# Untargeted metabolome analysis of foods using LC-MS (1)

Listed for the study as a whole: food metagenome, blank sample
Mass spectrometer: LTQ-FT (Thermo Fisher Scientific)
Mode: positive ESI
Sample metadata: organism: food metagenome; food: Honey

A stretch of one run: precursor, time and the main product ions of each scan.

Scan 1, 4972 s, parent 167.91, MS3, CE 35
149.9887 = 89,
140.0290 = 11,
138.0353 = 28,
125.9479 = 100,
121.6416 = 5,
109.9964 = 72,
98.9066 = 7,
79.8987 = 6

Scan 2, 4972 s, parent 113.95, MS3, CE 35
95.9504 = 100

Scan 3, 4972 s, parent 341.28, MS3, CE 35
323.1661 = 100,
295.2714 = 7,
285.4312 = 8,
268.9408 = 8,
259.5001 = 14,
251.0585 = 6,
247.5656 = 6,
233.3438 = 7,
228.8412 = 10,
173.0653 = 24,
164.9299 = 7,
163.1194 = 6,
150.9395 = 7,
121.0359 = 20

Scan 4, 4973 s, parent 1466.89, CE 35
1450.3005 = 100,
423.7838 = 28

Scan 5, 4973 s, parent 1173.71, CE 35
1135.7996 = 100,
773.6237 = 48,
408.1826 = 42

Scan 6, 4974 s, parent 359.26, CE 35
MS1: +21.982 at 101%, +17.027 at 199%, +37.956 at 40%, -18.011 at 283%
342.2356 = 3,
341.3426 = 100,
340.7207 = 22,
330.7951 = 3,
323.1803 = 11,
315.3655 = 4,
311.3505 = 2,
275.2641 = 3,
265.2498 = 11,
263.2635 = 3,
251.1433 = 23,
239.0724 = 3,
231.1534 = 3,
221.9463 = 3

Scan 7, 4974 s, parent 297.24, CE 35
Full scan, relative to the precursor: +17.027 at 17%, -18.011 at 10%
288.1644 = 5,
280.0676 = 3,
279.2169 = 100,
269.2144 = 4,
260.8969 = 2,
255.2056 = 2,
243.1019 = 5,
239.2097 = 15,
225.1867 = 8,
221.0558 = 3,
197.1051 = 6,
168.9446 = 9,
120.9285 = 2,
109.0009 = 5

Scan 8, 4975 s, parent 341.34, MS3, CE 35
323.2224 = 100,
314.5490 = 9,
299.5848 = 19,
247.2842 = 31,
245.3435 = 18,
233.3805 = 9,
211.1439 = 18,
187.0176 = 10,
173.1404 = 58,
151.1227 = 9,
120.9439 = 14,
112.5737 = 12,
109.0600 = 6,
91.9317 = 25

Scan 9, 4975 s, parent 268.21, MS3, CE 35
251.9755 = 7,
212.1161 = 100

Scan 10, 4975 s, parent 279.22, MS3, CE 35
263.1019 = 11,
261.3126 = 100,
251.2338 = 14,
243.3964 = 27,
237.0958 = 20,
221.0996 = 37,
187.3686 = 24,
183.1036 = 9,
178.9456 = 10,
167.0324 = 11,
165.0252 = 15,
152.9003 = 12,
137.0800 = 18,
135.2320 = 9

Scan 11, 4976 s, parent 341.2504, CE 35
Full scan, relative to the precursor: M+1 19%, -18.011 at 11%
323.2740 = 100,
305.2004 = 2,
299.2805 = 1,
247.0707 = 3,
161.0794 = 1,
149.0067 = 1,
146.9666 = 3,
135.1446 = 1,
120.9476 = 1,
108.9311 = 1

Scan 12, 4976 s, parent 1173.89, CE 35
1161.3718 = 9,
1157.3733 = 10,
1155.5992 = 100,
1143.4631 = 34,
829.4192 = 7,
809.0555 = 16,
436.0724 = 19,
432.1004 = 34

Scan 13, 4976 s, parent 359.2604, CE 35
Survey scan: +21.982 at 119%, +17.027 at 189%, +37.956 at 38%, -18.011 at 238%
341.2562 = 100,
339.0228 = 3,
323.3225 = 13,
315.3897 = 5,
288.8846 = 4,
288.1366 = 5,
285.2438 = 9,
270.3024 = 5,
265.1894 = 25,
263.2393 = 3,
251.3055 = 14,
247.1580 = 4,
237.7942 = 5,
157.1081 = 3

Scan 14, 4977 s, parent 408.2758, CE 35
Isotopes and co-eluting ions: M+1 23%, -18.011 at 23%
391.1252 = 12,
390.3717 = 100,
380.3299 = 15,
373.1772 = 10,
362.6539 = 13,
356.8759 = 9,
350.1644 = 9,
325.2350 = 6,
323.2234 = 15,
282.2862 = 13,
271.3316 = 8,
265.2610 = 16,
211.2548 = 7,
128.9118 = 8

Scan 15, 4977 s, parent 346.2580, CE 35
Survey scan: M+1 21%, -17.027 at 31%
329.0723 = 78,
328.0665 = 100,
310.3318 = 36,
293.2189 = 46,
275.2970 = 25,
256.8998 = 14,
253.2127 = 12,
251.2302 = 17,
240.9003 = 15,
237.2561 = 18,
211.1583 = 12,
185.1781 = 15,
183.0821 = 15,
155.0399 = 25

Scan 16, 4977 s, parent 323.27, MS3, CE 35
305.2949 = 100,
281.3678 = 15,
263.0974 = 10,
247.2065 = 15,
245.1048 = 27,
205.2952 = 10,
197.1704 = 13,
195.0707 = 11,
184.9213 = 11,
183.1331 = 14,
169.0528 = 26,
148.9988 = 13,
135.2825 = 15,
120.9463 = 12

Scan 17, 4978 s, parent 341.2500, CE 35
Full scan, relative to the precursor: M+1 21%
323.3262 = 100,
285.2931 = 1,
247.1828 = 5,
245.0972 = 2,
231.1599 = 1,
211.0081 = 1,
175.0683 = 1,
173.0781 = 1,
161.0619 = 3,
149.0464 = 1,
147.0455 = 4,
135.1095 = 2,
122.9299 = 1,
108.9881 = 2

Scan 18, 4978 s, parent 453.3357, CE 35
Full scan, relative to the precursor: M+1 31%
435.3513 = 100,
417.3243 = 19,
407.3614 = 21,
285.1836 = 3,
261.1769 = 5,
247.2583 = 3,
189.1351 = 3,
172.8047 = 3,
161.1577 = 18

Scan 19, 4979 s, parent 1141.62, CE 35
1125.4915 = 11,
1124.3196 = 29,
1123.4211 = 100,
1122.7913 = 80,
1089.3442 = 19,
1065.3069 = 62,
995.1450 = 15,
984.3733 = 18,
975.6328 = 50,
975.0068 = 39,
939.4177 = 24,
907.1586 = 21,
826.7122 = 11,
626.2212 = 22

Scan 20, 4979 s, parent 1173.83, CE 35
959.3246 = 29,
759.4713 = 100,
714.3817 = 57,
675.7718 = 17,
577.5845 = 45

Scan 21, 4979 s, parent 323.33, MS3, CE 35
305.2912 = 100,
295.3421 = 8,
287.3680 = 10,
247.1821 = 41,
245.2659 = 15,
205.1280 = 9,
199.1559 = 11,
197.0939 = 14,
191.3588 = 12,
171.1478 = 11,
154.8289 = 11,
149.2216 = 22,
122.9364 = 8,
121.1555 = 10

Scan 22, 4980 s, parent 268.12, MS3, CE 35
252.1498 = 9,
212.1220 = 100,
166.0722 = 1,
148.9678 = 1

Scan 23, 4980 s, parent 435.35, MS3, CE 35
417.3783 = 84,
407.5322 = 15,
391.5625 = 30,
389.4581 = 100,
379.4392 = 15,
370.9724 = 25,
365.4981 = 20,
363.6060 = 16,
331.3473 = 32,
291.5173 = 33,
255.5816 = 15,
215.1969 = 55,
209.0375 = 27,
173.2423 = 17

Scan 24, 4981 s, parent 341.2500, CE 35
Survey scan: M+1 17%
323.2975 = 100,
271.1992 = 1,
230.9748 = 2,
217.2435 = 1,
189.1083 = 2,
175.0264 = 2,
160.9881 = 2,
149.0800 = 2,
147.0007 = 1,
121.0619 = 2,
108.9323 = 2,
107.0835 = 2

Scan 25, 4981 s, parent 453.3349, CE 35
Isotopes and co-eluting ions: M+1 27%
435.3799 = 100,
434.0423 = 14,
425.4215 = 6,
423.3004 = 12,
417.3785 = 13,
412.1191 = 9,
409.4594 = 6,
407.3577 = 54,
327.2159 = 8,
299.2555 = 6,
267.3229 = 8,
259.1224 = 6,
245.2382 = 8,
175.1922 = 5

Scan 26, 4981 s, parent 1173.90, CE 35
1155.8325 = 73,
1151.4998 = 100,
1126.1835 = 54,
1119.6566 = 93,
1107.1843 = 52,
1028.2427 = 46,
1022.3073 = 52,
1004.1331 = 8,
987.4010 = 28,
976.9076 = 27,
924.4622 = 30,
916.5507 = 36,
910.3774 = 63,
683.8867 = 11

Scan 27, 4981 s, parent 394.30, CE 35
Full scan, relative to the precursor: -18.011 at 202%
384.8788 = 11,
362.8539 = 22,
359.0856 = 32,
341.3199 = 100,
323.1335 = 8,
285.0803 = 21,
271.2219 = 15,
237.0673 = 19,
215.2586 = 8,
213.0894 = 8,
198.9227 = 13,
170.9881 = 11,
161.0542 = 10,
150.8864 = 20

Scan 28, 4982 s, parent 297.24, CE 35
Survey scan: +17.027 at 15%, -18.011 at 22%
287.8560 = 2,
279.7695 = 2,
279.1660 = 100,
269.0896 = 2,
255.3035 = 3,
248.1833 = 2,
243.1655 = 5,
239.1478 = 18,
233.0488 = 3,
211.2399 = 4,
197.0412 = 3,
165.0262 = 2,
138.8708 = 2,
123.1589 = 3

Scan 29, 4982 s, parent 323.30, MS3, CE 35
305.3897 = 100,
295.2466 = 11,
287.2505 = 22,
281.3586 = 10,
253.1750 = 9,
247.2532 = 65,
245.2443 = 27,
235.2108 = 11,
197.1832 = 15,
193.3007 = 11,
171.0262 = 10,
169.2260 = 12,
163.1507 = 10,
149.0336 = 12

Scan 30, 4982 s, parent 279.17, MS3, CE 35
261.2780 = 100,
243.0102 = 35,
223.2047 = 9,
221.1535 = 50,
197.4831 = 7,
177.2067 = 21,
173.1234 = 46,
168.8986 = 41,
165.1365 = 9,
123.0382 = 7,
109.1706 = 21,
95.1400 = 14,
83.0214 = 13,
81.5562 = 10

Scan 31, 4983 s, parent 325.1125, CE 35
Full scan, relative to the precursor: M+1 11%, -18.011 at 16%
309.0579 = 2,
307.1613 = 28,
288.9374 = 100,
279.2349 = 3,
271.0233 = 12,
269.2607 = 64,
268.2081 = 39,
259.0689 = 5,
255.9911 = 3,
253.0225 = 19,
208.1378 = 3,
162.9413 = 13,
144.8995 = 4,
126.8818 = 7

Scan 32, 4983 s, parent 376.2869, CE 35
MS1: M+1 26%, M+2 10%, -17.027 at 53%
359.1188 = 40,
358.1846 = 46,
345.3315 = 15,
341.3191 = 100,
340.2829 = 4,
335.1842 = 13,
330.1379 = 5,
316.0638 = 10,
309.2356 = 7,
305.1699 = 5,
298.7466 = 4,
286.1965 = 6,
236.0428 = 4,
211.7980 = 5

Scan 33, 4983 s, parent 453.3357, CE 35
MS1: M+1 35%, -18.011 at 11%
435.2764 = 100,
423.2705 = 17,
409.3941 = 18,
407.3723 = 75,
395.2831 = 13,
391.4107 = 5,
365.2824 = 5,
311.2393 = 9,
273.2873 = 6,
271.2307 = 7,
247.2661 = 8,
245.2125 = 6,
201.2333 = 10,
189.1809 = 6

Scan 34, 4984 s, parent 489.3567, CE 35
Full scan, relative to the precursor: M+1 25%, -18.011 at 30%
480.1247 = 54,
471.8259 = 35,
471.1332 = 100,
453.2667 = 28,
443.4308 = 56,
426.3802 = 12,
399.9167 = 23,
382.2184 = 12,
377.0785 = 11,
369.1954 = 12,
360.8698 = 15,
339.2159 = 12,
265.2126 = 22,
252.9871 = 15

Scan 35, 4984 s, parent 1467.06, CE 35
1278.8020 = 100,
1220.8081 = 42,
776.2657 = 47

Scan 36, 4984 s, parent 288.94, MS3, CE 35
271.1337 = 90,
247.3039 = 84,
225.0385 = 100,
203.0179 = 34

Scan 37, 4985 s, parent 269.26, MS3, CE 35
265.7444 = 4,
253.0543 = 5,
213.2197 = 100,
212.1398 = 9

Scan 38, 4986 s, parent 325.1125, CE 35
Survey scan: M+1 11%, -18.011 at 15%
307.3582 = 25,
306.7103 = 10,
288.8880 = 100,
270.9715 = 26,
269.2051 = 80,
268.1880 = 81,
265.1506 = 5,
253.0233 = 8,
247.1243 = 12,
240.7539 = 7,
213.0305 = 10,
162.8193 = 14,
145.0248 = 8,
126.9135 = 6

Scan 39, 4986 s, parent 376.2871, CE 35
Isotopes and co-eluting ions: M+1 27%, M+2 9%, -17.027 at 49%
367.1971 = 22,
358.7573 = 84,
341.4018 = 100,
327.2576 = 5,
265.3084 = 7,
258.0698 = 11,
200.7964 = 3,
199.0206 = 2,
165.0822 = 5

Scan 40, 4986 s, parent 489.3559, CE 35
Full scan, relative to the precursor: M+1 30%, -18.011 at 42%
480.9465 = 31,
472.2948 = 9,
471.3462 = 100,
453.2920 = 23,
345.0667 = 30,
277.1912 = 20,
261.2093 = 6,
205.2436 = 9,
193.1913 = 34,
145.0241 = 12

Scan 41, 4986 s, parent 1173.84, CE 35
1168.5953 = 66,
552.7302 = 100

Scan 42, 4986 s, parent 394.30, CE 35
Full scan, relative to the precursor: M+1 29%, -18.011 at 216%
385.0988 = 29,
377.2219 = 22,
376.3124 = 100,
364.3445 = 12,
348.6572 = 22,
344.2779 = 19,
323.1096 = 10,
271.1250 = 30,
257.1671 = 17,
251.1131 = 15,
237.1332 = 9,
234.0652 = 20,
233.2577 = 12,
214.1851 = 12

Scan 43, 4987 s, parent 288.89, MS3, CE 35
245.2759 = 100,
147.2445 = 44,
127.1903 = 21

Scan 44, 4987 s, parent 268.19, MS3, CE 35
212.0547 = 100,
184.1362 = 11,
165.9333 = 18

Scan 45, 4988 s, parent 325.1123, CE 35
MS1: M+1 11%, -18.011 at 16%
307.1291 = 19,
289.0112 = 38,
288.1864 = 8,
271.0596 = 12,
269.2019 = 37,
268.1634 = 100,
259.1789 = 2,
253.1929 = 4,
247.0908 = 3,
223.1436 = 2,
216.9655 = 2,
212.1837 = 3,
162.9069 = 4,
145.0514 = 2

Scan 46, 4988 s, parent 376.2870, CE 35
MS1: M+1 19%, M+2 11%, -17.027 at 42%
367.1166 = 8,
358.8448 = 60,
341.1950 = 100,
327.3504 = 7,
326.7126 = 8,
289.3212 = 5,
286.0331 = 4,
268.2715 = 3,
248.2213 = 3,
241.1616 = 3,
236.9803 = 2,
213.1221 = 4,
177.1245 = 6,
169.1136 = 2

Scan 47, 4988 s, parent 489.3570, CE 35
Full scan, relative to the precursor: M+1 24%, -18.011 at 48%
472.4212 = 21,
471.3698 = 100,
453.4172 = 49,
446.3176 = 9,
441.6986 = 29,
426.3581 = 19,
411.1321 = 18,
399.2988 = 8,
355.7445 = 11,
323.9733 = 15,
273.0616 = 21,
266.9996 = 12,
224.7851 = 9,
223.0694 = 26

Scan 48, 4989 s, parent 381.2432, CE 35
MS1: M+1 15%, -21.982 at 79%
379.4366 = 3,
364.3202 = 3,
363.2402 = 100,
354.1780 = 2,
345.3167 = 4,
339.7795 = 3,
327.3657 = 1,
326.7505 = 2,
320.7693 = 2,
293.2656 = 4,
273.9161 = 3,
267.0901 = 2,
261.2837 = 2,
197.8679 = 2

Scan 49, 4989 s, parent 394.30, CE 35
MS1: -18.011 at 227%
377.1538 = 35,
376.2431 = 100,
345.1086 = 10,
341.3889 = 37,
315.1846 = 24,
304.2038 = 18,
287.8970 = 12,
279.2310 = 6,
273.7163 = 4,
256.8557 = 12,
214.1297 = 11,
204.2561 = 5,
196.1804 = 16,
189.1265 = 4

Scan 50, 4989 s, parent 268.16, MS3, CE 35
253.3156 = 1,
252.0932 = 4,
212.0565 = 100,
183.9626 = 3,
155.9877 = 1

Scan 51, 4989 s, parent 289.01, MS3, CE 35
271.2278 = 45,
234.9641 = 100,
162.5318 = 96,
127.0625 = 74

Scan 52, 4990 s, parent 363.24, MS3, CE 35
345.2860 = 100,
336.3638 = 45,
335.4252 = 14,
303.3432 = 45,
302.4631 = 44

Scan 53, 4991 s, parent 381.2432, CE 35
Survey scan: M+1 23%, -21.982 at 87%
363.2918 = 100,
356.1996 = 2,
345.2840 = 1,
327.1857 = 1,
311.1556 = 2,
310.2726 = 1,
303.9351 = 3,
293.3200 = 2,
291.2056 = 3,
183.9810 = 1

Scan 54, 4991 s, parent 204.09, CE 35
187.0365 = 2,
185.9919 = 31,
167.9762 = 100,
162.0748 = 4,
155.9612 = 19,
150.0353 = 6,
144.0309 = 15,
137.9592 = 29,
126.0199 = 18,
113.9484 = 63,
110.0965 = 4,
96.8795 = 2,
95.9150 = 12,
83.9234 = 4

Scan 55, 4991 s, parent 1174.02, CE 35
1159.1594 = 10,
1155.9033 = 75,
1151.8351 = 46,
1128.4563 = 20,
1126.2867 = 100,
1035.1377 = 39,
1016.5542 = 21,
987.3785 = 36,
943.0250 = 31,
926.4819 = 26,
921.5450 = 15,
884.5554 = 10,
794.7404 = 9,
755.4500 = 17

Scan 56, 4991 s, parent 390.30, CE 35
380.6636 = 1,
372.2153 = 2,
359.2599 = 3,
355.3701 = 2,
341.2480 = 100

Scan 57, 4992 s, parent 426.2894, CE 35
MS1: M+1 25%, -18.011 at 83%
410.9982 = 10,
410.0755 = 16,
408.1188 = 100,
381.3957 = 31,
380.1954 = 12,
368.0615 = 10,
364.9926 = 17,
339.1607 = 30,
335.9279 = 13,
325.0522 = 10,
271.3171 = 13,
153.1585 = 20

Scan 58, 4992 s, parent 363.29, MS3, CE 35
350.4161 = 37,
345.2548 = 100,
307.2203 = 49,
288.0794 = 20,
279.2131 = 12,
195.0754 = 28

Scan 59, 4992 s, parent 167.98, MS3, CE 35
150.0189 = 65,
139.9584 = 2,
137.8871 = 35,
127.1696 = 3,
125.9297 = 100,
122.0029 = 13,
109.9987 = 69,
109.1825 = 6,
97.9383 = 2,
81.0432 = 2

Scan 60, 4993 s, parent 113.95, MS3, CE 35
95.9789 = 100,
51.2107 = 15

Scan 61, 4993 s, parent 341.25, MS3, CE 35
323.2457 = 100,
247.1704 = 5,
217.0705 = 1,
215.2937 = 2,
202.9861 = 3,
200.9090 = 1,
175.2140 = 1,
161.0452 = 3,
135.1181 = 1,
120.9422 = 1,
107.2078 = 1

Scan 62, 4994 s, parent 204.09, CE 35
187.0045 = 2,
185.9766 = 40,
167.9471 = 100,
161.9811 = 3,
155.9562 = 14,
149.9262 = 11,
145.0329 = 4,
143.9767 = 14,
138.0232 = 30,
126.0032 = 22,
113.9759 = 67,
97.0441 = 2,
95.8802 = 14,
83.9070 = 2

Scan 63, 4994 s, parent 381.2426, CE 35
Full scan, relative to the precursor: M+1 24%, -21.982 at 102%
364.3901 = 6,
363.2745 = 100,
337.2442 = 1,
335.1718 = 4,
333.6749 = 1,
305.1380 = 2,
301.2428 = 1,
291.1215 = 5,
279.2908 = 2,
265.1575 = 2,
226.9879 = 2,
222.8605 = 1,
220.0190 = 1,
219.2033 = 1

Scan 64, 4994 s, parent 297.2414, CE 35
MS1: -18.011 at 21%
280.0451 = 2,
279.2419 = 100,
261.2279 = 9,
243.1165 = 6,
238.7644 = 5,
233.1626 = 5,
216.9816 = 3,
210.9984 = 2,
209.2546 = 2,
197.0218 = 9,
185.0988 = 2,
182.9926 = 2,
179.1067 = 3,
134.9737 = 3

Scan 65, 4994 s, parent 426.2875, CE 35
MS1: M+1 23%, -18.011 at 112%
420.9510 = 12,
410.9402 = 7,
409.6831 = 10,
408.2953 = 100,
385.2917 = 35,
336.7639 = 7,
335.7742 = 8,
325.3642 = 9,
285.1531 = 10,
265.0395 = 8,
204.1534 = 10,
194.1718 = 9,
187.1566 = 15,
175.0181 = 11

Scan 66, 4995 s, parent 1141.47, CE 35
1093.9336 = 100,
961.5361 = 73,
530.2176 = 69

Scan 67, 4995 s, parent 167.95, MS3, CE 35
150.0249 = 100,
149.4031 = 21,
139.9245 = 5,
137.9587 = 24,
126.9717 = 12,
125.9388 = 46,
123.7961 = 4,
122.0656 = 20,
109.9617 = 95,
98.7024 = 4

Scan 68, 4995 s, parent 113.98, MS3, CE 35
95.9530 = 100

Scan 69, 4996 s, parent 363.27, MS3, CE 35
345.1827 = 100,
343.4738 = 15,
303.1793 = 6,
287.1675 = 12,
279.4044 = 20,
261.1676 = 29

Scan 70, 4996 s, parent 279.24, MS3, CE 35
261.2637 = 100,
251.1757 = 8,
243.1239 = 27,
233.2361 = 18,
221.1063 = 63,
219.2344 = 9,
183.1597 = 11,
168.9163 = 11,
163.1378 = 13,
155.0007 = 8,
147.1259 = 34,
110.7395 = 11,
106.9541 = 11,
85.0447 = 16

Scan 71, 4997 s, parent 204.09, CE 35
186.8614 = 1,
186.0848 = 33,
167.9079 = 100,
155.9789 = 24,
149.9544 = 10,
144.8529 = 3,
143.9837 = 14,
137.9320 = 27,
127.0169 = 3,
126.1359 = 22,
113.9550 = 69,
108.0537 = 2,
96.9999 = 2,
95.9491 = 19

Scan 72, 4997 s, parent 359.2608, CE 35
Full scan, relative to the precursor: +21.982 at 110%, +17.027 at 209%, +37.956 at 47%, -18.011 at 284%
342.2658 = 2,
341.2307 = 100,
323.3499 = 4,
299.2194 = 2,
292.2665 = 2,
269.2068 = 4,
265.2799 = 11,
251.2611 = 23,
247.3093 = 4,
237.1011 = 2,
233.1574 = 2,
191.2135 = 3,
153.0606 = 2,
134.9769 = 2

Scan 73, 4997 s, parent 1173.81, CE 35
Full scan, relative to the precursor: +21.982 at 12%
1155.6238 = 10,
1149.8527 = 100,
965.9619 = 78,
951.5236 = 17,
571.4861 = 16,
509.6210 = 9

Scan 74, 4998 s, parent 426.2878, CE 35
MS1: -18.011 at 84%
408.1437 = 100,
396.2902 = 5,
395.0866 = 6,
382.4542 = 4,
380.2656 = 16,
373.4077 = 10,
362.3325 = 5,
339.3697 = 10,
269.0221 = 17,
258.1658 = 5,
199.2433 = 7,
183.1618 = 10,
137.1568 = 6,
132.0903 = 5

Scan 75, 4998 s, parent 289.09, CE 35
280.1041 = 53,
271.1219 = 100,
252.9832 = 24,
250.2906 = 7,
244.2888 = 7,
243.1084 = 7,
222.9406 = 7,
211.0189 = 7,
199.0682 = 11,
192.9495 = 9,
191.2282 = 5,
144.8936 = 8,
136.9817 = 5,
126.9858 = 80

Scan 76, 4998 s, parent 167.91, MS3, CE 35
150.0433 = 56,
137.9823 = 18,
126.9748 = 10,
125.8797 = 69,
121.9019 = 12,
110.0144 = 100,
109.2859 = 9,
107.9573 = 3

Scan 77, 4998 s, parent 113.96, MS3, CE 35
95.9534 = 100

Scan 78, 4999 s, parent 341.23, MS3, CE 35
323.2606 = 59,
313.0877 = 35,
305.3884 = 12,
280.3381 = 24,
251.2691 = 100,
191.5531 = 18,
190.8331 = 12,
159.2108 = 25,
134.9592 = 60,
122.9687 = 24

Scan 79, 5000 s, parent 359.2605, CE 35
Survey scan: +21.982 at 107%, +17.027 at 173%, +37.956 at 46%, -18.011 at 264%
344.7289 = 2,
341.3590 = 100,
340.7217 = 13,
331.2996 = 2,
328.6761 = 3,
323.3002 = 4,
315.3503 = 8,
298.3302 = 3,
291.2842 = 2,
289.2562 = 2,
265.2502 = 8,
251.2100 = 26,
186.8640 = 4,
151.0976 = 3

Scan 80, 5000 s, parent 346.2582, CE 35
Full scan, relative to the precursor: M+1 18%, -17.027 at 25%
329.2997 = 91,
327.8005 = 44,
311.1143 = 47,
293.0602 = 100,
279.3088 = 53,
275.2153 = 96,
253.2022 = 33,
250.9587 = 32,
189.0225 = 35,
183.0927 = 51,
157.1444 = 33,
137.0197 = 32,
133.1185 = 46,
120.9477 = 59

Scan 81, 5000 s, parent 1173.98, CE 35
1156.8206 = 20,
1155.7605 = 100,
1152.8092 = 11,
1120.1768 = 10,
1119.0073 = 45,
1046.8828 = 14,
1016.7146 = 27,
1008.9937 = 32,
896.7373 = 11,
853.1051 = 18,
844.5614 = 7,
683.5167 = 9,
449.8715 = 9,
400.0665 = 8

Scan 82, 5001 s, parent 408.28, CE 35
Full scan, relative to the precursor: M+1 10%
391.2533 = 28,
390.3386 = 100,
380.1253 = 7,
373.2958 = 21,
372.3367 = 12,
367.0847 = 9,
362.3635 = 7,
355.1762 = 6,
341.3849 = 64,
323.3415 = 26,
298.1954 = 8,
265.2990 = 17,
226.9371 = 9,
183.0437 = 8

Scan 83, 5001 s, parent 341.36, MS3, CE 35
323.4417 = 100,
313.1331 = 46,
284.8132 = 21,
259.2528 = 32,
251.1917 = 92,
247.1746 = 16,
233.2495 = 35,
217.2796 = 46,
196.8599 = 29,
187.1025 = 50,
179.0050 = 24,
177.3666 = 16,
159.0664 = 20,
147.1660 = 25

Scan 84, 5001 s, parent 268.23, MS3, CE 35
252.2528 = 5,
212.0852 = 100,
184.0792 = 2

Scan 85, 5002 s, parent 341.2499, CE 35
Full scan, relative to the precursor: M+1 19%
323.8619 = 1,
323.2575 = 100,
305.2863 = 3,
245.2413 = 2,
217.1704 = 2,
189.1094 = 3,
187.0820 = 2,
175.0822 = 2,
161.0025 = 2,
157.0369 = 2,
146.9894 = 2,
135.1489 = 2,
123.0420 = 1,
109.0715 = 2

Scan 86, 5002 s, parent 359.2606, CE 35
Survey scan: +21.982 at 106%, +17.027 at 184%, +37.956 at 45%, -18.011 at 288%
341.2776 = 100,
332.2575 = 9,
328.3653 = 9,
295.2687 = 2,
289.1035 = 2,
273.1305 = 3,
265.1466 = 17,
251.0150 = 5,
233.1356 = 3,
120.9542 = 1

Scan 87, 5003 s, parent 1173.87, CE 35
1126.1340 = 100,
853.7163 = 27

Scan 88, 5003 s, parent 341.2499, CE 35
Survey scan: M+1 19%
326.1975 = 2,
325.1566 = 100,
312.1668 = 2,
307.2648 = 9,
301.2709 = 2,
294.2510 = 3,
289.1102 = 1,
279.1151 = 1,
259.2220 = 4,
247.2546 = 1,
199.0865 = 2,
184.9978 = 1,
165.0424 = 2,
135.0081 = 1

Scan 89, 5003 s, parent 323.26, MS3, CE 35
305.3217 = 100,
287.2963 = 21,
281.3287 = 9,
253.2223 = 9,
247.2494 = 40,
245.2758 = 33,
241.2244 = 13,
205.0462 = 7,
197.1928 = 7,
185.3080 = 11,
182.9255 = 24,
169.0646 = 12,
157.0091 = 12,
105.1956 = 8

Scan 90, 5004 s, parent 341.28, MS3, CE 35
334.2179 = 9,
323.3985 = 100,
313.3614 = 5,
305.1798 = 12,
273.3784 = 5,
251.2627 = 19,
243.3813 = 6,
233.1866 = 16,
213.0967 = 7,
181.1497 = 10,
172.8997 = 11,
151.3316 = 4,
135.2188 = 12,
131.2395 = 5

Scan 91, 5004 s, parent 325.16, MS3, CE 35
307.1616 = 100,
265.3463 = 9,
247.2201 = 27,
244.9865 = 10,
241.2312 = 13,
207.1353 = 12,
198.9651 = 9,
197.9824 = 8,
197.0135 = 8,
184.8091 = 14,
171.0606 = 21,
167.0766 = 14,
157.0676 = 8,
148.8524 = 10
